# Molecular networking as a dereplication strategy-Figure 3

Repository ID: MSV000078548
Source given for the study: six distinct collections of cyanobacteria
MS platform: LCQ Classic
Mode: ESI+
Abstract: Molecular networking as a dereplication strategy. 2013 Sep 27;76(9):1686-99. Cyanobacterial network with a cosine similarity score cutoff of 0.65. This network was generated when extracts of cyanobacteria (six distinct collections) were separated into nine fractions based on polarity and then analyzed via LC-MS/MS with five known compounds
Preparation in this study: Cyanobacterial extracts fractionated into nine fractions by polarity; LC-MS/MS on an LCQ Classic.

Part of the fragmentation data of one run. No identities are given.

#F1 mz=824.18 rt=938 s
strong (>30%): 510.91 595.95 626.10 806.18
medium (5-30%): 328.82 333.98 446.96 611.00 669.19 670.25 688.03 708.91 711.03 759.90 824.36
weak (<5%): 270.12 394.05 597.92 627.37 735.99 805.11 807.11

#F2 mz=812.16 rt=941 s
strong (>30%): 358.89 443.92 542.85 556.87 794.09
medium (5-30%): 255.91 330.73 429.86 453.90 599.68 696.97
weak (<5%): 269.11 269.90 293.21 350.89 369.12 406.09 453.14 465.20 490.48 514.14 515.21 541.94 566.51 576.42 613.36 675.29 680.91 718.41 737.20 753.91 766.36 778.75 792.92

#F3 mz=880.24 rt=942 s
strong (>30%): 481.99 611.01 862.14
medium (5-30%): 397.07 398.73 483.85 667.93 726.37 727.13 765.17 880.31
weak (<5%): 269.64 341.87 383.43 439.91 468.06 481.35 485.82 553.22 556.04 564.68 610.08 611.82 637.94 650.00 681.43 725.32 738.83 744.49 751.32 819.77 829.63 836.07 842.79 860.95 863.38

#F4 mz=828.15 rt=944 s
strong (>30%): 470.06 570.93 810.18
medium (5-30%): 358.90 443.87 457.95 584.94 598.05 725.07
weak (<5%): 331.15 345.03 372.82 399.15 431.15 445.02 452.10 467.98 469.25 536.67 555.28 556.52 557.90 605.12 612.13 615.78 622.89 629.04 683.13 700.94 720.30 739.07 759.49 766.31 771.02 784.19 808.99

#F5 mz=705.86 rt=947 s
strong (>30%): 627.27 660.97 687.75
medium (5-30%): 529.04 602.80 634.11 646.05

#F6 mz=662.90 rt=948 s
strong (>30%): 402.94 404.87 440.82 624.89 626.86
medium (5-30%): 194.90 197.83 214.88 222.92 385.83 387.86 403.80 420.50 423.61 436.75 438.81 439.77 448.66 605.86 625.96 643.96 644.92
weak (<5%): 215.80 216.93 223.91 224.70 386.83 418.85 437.85 446.71 447.73 580.24 604.55 606.93 617.59 663.09

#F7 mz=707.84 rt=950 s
strong (>30%): 661.88 662.97
medium (5-30%): 581.05 630.15 644.07 660.56 661.20
weak (<5%): 395.14 547.16 579.58 594.83 596.93 606.24 620.88 622.93 634.68 641.45 646.85 647.98 688.78 692.95 707.51

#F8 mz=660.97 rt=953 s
strong (>30%): 402.84 438.85 624.90
medium (5-30%): 194.84 197.79 214.66 222.81 385.88 418.78 421.82 436.92 446.71 632.95 642.89
weak (<5%): 221.84 422.75 424.69 436.24 438.22 461.00 559.03 585.98 603.84 606.62 616.02 617.15 641.67

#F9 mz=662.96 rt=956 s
strong (>30%): 402.94 404.79 436.85 438.79 439.99 440.85 624.89 626.87
medium (5-30%): 197.69 214.89 222.56 385.79 387.36 404.03 423.76 448.46 605.83 625.95 644.88
weak (<5%): 194.82 223.84 355.56 388.03 410.79 411.63 420.93 421.65 447.18 539.56 569.95 574.19 608.72 618.33 618.95 634.93 644.23

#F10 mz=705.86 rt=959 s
strong (>30%): 660.76
medium (5-30%): 452.68 569.63 598.58 602.03 636.99 668.07 686.94 696.46
weak (<5%): 623.09 654.91

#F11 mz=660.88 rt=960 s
strong (>30%): 402.91 438.76 624.83
medium (5-30%): 197.88 214.69 222.59 374.72 418.99 446.83 541.49 583.10 617.20 623.91
weak (<5%): 221.30 388.66 398.07 421.05 421.77 436.74 437.81 439.57 567.43 579.85 592.15 603.80 607.24 616.44 632.31

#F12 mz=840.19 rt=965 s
strong (>30%): 443.89 482.00 570.98 822.12
medium (5-30%): 358.90 397.02 725.14
weak (<5%): 330.93 399.68 464.08 495.17 527.00 570.02 579.99 597.94 610.20 627.97 706.96 735.35 737.04 778.18 796.08

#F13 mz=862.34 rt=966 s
strong (>30%): 593.07 708.17 862.26
medium (5-30%): 594.14 709.19
weak (<5%): 358.94 393.81 443.69 451.73 452.68 466.04 483.88 504.44 537.19 577.84 611.11 729.51 730.18 747.14 748.19

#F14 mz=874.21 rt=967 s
strong (>30%): 477.80 605.02 789.14 856.17
medium (5-30%): 390.02 392.95 397.03 632.11 641.21 747.24 771.24 805.33 815.21 855.38
weak (<5%): 280.72 314.70 430.40 481.99 487.11 510.09 547.14 565.69 587.38 598.29 630.24 631.07 662.05 726.91 758.23 770.63 813.62 874.14

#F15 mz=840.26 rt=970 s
strong (>30%): 397.08 443.91 482.03 571.00 822.12
medium (5-30%): 359.01 628.07 725.11
weak (<5%): 330.86 464.10 481.29 494.94 512.91 554.15 579.92 598.03 610.12 707.16 737.30 755.02

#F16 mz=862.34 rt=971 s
strong (>30%): 593.10 708.15 862.27
medium (5-30%): 594.09 709.15 747.20
weak (<5%): 330.80 358.93 393.93 452.49 465.96 484.06 485.09 504.26 537.15 537.98 570.86 571.87 576.34 610.91 612.13 639.24 691.78 729.10 730.27 748.22 844.38 845.25

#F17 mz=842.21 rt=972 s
strong (>30%): 572.06 823.16
medium (5-30%): 397.09 398.07 443.93 445.02 482.09 483.07 571.06 726.18 824.13
weak (<5%): 328.92 358.90 359.88 464.15 465.22 496.15 573.05 597.94 599.09 610.22 611.13 628.87 630.02 708.07 725.09 738.22 779.29 797.15

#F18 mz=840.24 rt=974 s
strong (>30%): 481.99 571.04 822.07
medium (5-30%): 341.05 358.61 397.13 443.86 464.05 494.92 560.43 568.09 609.78 611.91 713.01 725.36 737.29 755.07 812.11
weak (<5%): 242.02 327.54 451.13 597.89 627.84 641.44 666.95 694.70 707.34

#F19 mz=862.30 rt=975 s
strong (>30%): 593.12 708.18 862.28
medium (5-30%): 594.15 709.18 747.22
weak (<5%): 359.06 394.01 443.99 444.89 484.06 504.25 537.08 537.95 571.16 576.86 611.01 729.40 748.19 844.18

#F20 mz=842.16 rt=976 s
strong (>30%): 571.03 572.01 823.12
medium (5-30%): 397.06 398.08 443.93 444.98 482.03 483.03 726.15 824.07
weak (<5%): 269.86 359.01 360.03 464.15 465.25 484.01 573.05 599.06 610.12 611.07 629.06 708.05 725.22

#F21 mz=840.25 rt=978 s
strong (>30%): 443.87 822.13
medium (5-30%): 331.16 397.03 481.86 495.18 571.06 597.91 676.23 713.19 725.33
weak (<5%): 436.30 580.39 622.40 627.96 707.42 718.89 737.27 755.99 760.62

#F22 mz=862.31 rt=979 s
strong (>30%): 593.11 708.18 862.26
medium (5-30%): 594.14 709.18 747.17
weak (<5%): 358.94 394.17 412.13 443.98 465.94 484.05 504.19 537.08 537.87 571.07 577.47 611.07 612.23 729.26 748.25 844.18

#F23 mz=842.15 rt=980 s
strong (>30%): 572.01 823.11
medium (5-30%): 397.08 398.12 443.95 444.93 482.11 483.13 571.10 726.19 824.08
weak (<5%): 358.96 359.97 445.98 464.26 465.24 513.89 570.48 573.02 580.72 597.99 598.88 609.97 610.99 627.85 629.02 708.16 725.33 738.22 779.21 821.94

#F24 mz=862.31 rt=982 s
strong (>30%): 593.08 708.16 862.26
medium (5-30%): 594.08 709.16 747.19
weak (<5%): 393.90 443.92 444.92 465.97 483.94 495.36 504.16 536.94 570.96 577.17 610.93 681.37 748.20 844.31

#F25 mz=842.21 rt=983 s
strong (>30%): 482.17 483.11 571.00 572.01 823.18
medium (5-30%): 397.03 398.03 443.95 444.91 573.03 726.20 824.18
weak (<5%): 269.99 358.94 360.06 445.88 465.19 481.51 484.08 512.83 597.95 598.91 599.93 610.60 611.33 628.13 629.00 708.12 725.32 727.26 738.12 739.03 822.20

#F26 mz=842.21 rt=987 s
strong (>30%): 483.15 571.98 823.13
medium (5-30%): 397.10 398.12 443.90 444.97 482.03 484.07 571.06 572.95 726.17 824.18
weak (<5%): 330.54 358.76 359.84 445.90 464.07 465.25 495.54 496.29 514.15 544.16 570.30 597.92 599.02 599.99 610.94 612.15 642.31 708.18 714.00 725.22 727.11 738.10

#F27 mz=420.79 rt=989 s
strong (>30%): 397.03
medium (5-30%): 355.02 358.88 364.16 378.08 398.04
weak (<5%): 235.89 242.90 244.09 263.85 269.78 280.21 312.82 330.75 337.10 355.96 357.11 359.85 367.48 411.76

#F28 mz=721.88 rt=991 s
strong (>30%): 675.89
medium (5-30%): 436.99 478.73 676.84 683.89
weak (<5%): 481.84 487.04

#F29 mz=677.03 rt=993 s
strong (>30%): 418.88 436.83 454.87 640.93
medium (5-30%): 194.78 197.79 214.81 221.96 222.77 416.87 417.97 419.93 424.62 437.85 452.74 454.25 462.80 619.65 638.85 639.93 658.34 659.02
weak (<5%): 215.77 216.78 237.03 369.77 400.05 401.71 420.83 425.81 426.95 434.90 438.86 476.92 623.03 631.76

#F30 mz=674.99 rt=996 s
strong (>30%): 416.81 452.77 638.87
medium (5-30%): 214.78 222.75 399.83 401.77 418.89 424.74 435.59 436.82 460.67 617.80 656.92
weak (<5%): 194.85 197.72 237.04 333.62 350.98 374.17 432.92 553.88 589.84 622.17 629.98 646.99

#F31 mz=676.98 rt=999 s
strong (>30%): 416.83 418.85 436.81 454.81 462.77 638.88 640.87
medium (5-30%): 194.71 197.82 214.75 222.80 399.66 417.96 437.83 452.83 453.83 581.94 619.84 623.08 631.69 639.98 648.46 658.90
weak (<5%): 197.03 199.87 258.67 401.69 420.85 424.90 426.82 432.90 434.75 438.98 460.87 618.77 620.78

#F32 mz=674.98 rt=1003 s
strong (>30%): 416.81 452.83 638.87
medium (5-30%): 194.87 197.76 214.86 222.75 402.61 418.75 424.76 435.90 436.84 460.71 617.98 629.77 656.86 674.67
weak (<5%): 193.95 196.86 221.77 239.89 241.20 313.56 323.96 331.25 334.75 358.04 391.71 396.68 415.57 432.85 438.98 615.18 655.75

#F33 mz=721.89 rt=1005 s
strong (>30%): 675.92 676.91
medium (5-30%): 583.74 660.72

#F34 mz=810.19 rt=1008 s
strong (>30%): 397.05 413.85 482.01 540.99 792.19
medium (5-30%): 328.90 549.98 568.03 695.11
weak (<5%): 270.02 300.84 359.86 370.04 420.59 464.28 465.02 482.96 540.35 541.63 579.68 598.08 677.16 760.96

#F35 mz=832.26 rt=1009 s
strong (>30%): 563.04 678.13 832.24
medium (5-30%): 564.05 679.18 717.26
weak (<5%): 380.39 382.02 413.87 453.98 455.12 504.20 507.01 508.00 540.82 542.46 547.33 581.06 718.23 814.24

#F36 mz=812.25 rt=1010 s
strong (>30%): 482.07 483.05 540.99 542.03 793.15
medium (5-30%): 329.05 397.06 398.03 413.97 414.93 543.07 569.01 696.11 794.07
weak (<5%): 244.07 301.96 328.20 330.10 369.83 415.91 436.12 464.30 481.38 484.09 561.29 581.10 598.05 599.10 612.16 678.30 694.93 697.09 705.90 707.97 763.56 767.12

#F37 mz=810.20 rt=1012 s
strong (>30%): 482.03 540.99 792.17
medium (5-30%): 328.89 397.04 413.94 695.11
weak (<5%): 242.82 300.85 327.99 482.87 524.27 549.93 567.90 579.99 598.08 677.11 705.09 725.07

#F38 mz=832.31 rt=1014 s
strong (>30%): 563.07 678.17 832.26
medium (5-30%): 564.08 679.16 717.13
weak (<5%): 414.05 454.06 504.13 506.95 546.86 547.57 608.67 699.25 718.11

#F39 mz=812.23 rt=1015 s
strong (>30%): 482.03 541.00 541.97 793.13
medium (5-30%): 328.96 397.03 398.06 414.02 414.95 465.73 482.96 484.07 543.12 581.22 695.52 696.14 794.26
weak (<5%): 327.84 329.97 360.71 422.78 453.91 549.80 568.20 569.41 596.21 598.00 598.96 599.97 615.15 677.05 697.24 709.08 725.22 749.38 783.29

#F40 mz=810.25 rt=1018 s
strong (>30%): 397.07 541.04 792.15
medium (5-30%): 328.68 413.88 464.33 482.02 580.12 695.20
weak (<5%): 227.54 269.92 300.84 324.74 452.25 483.12 536.31 550.05 567.91 597.97 677.30 683.03 741.30 763.26 766.36 778.39
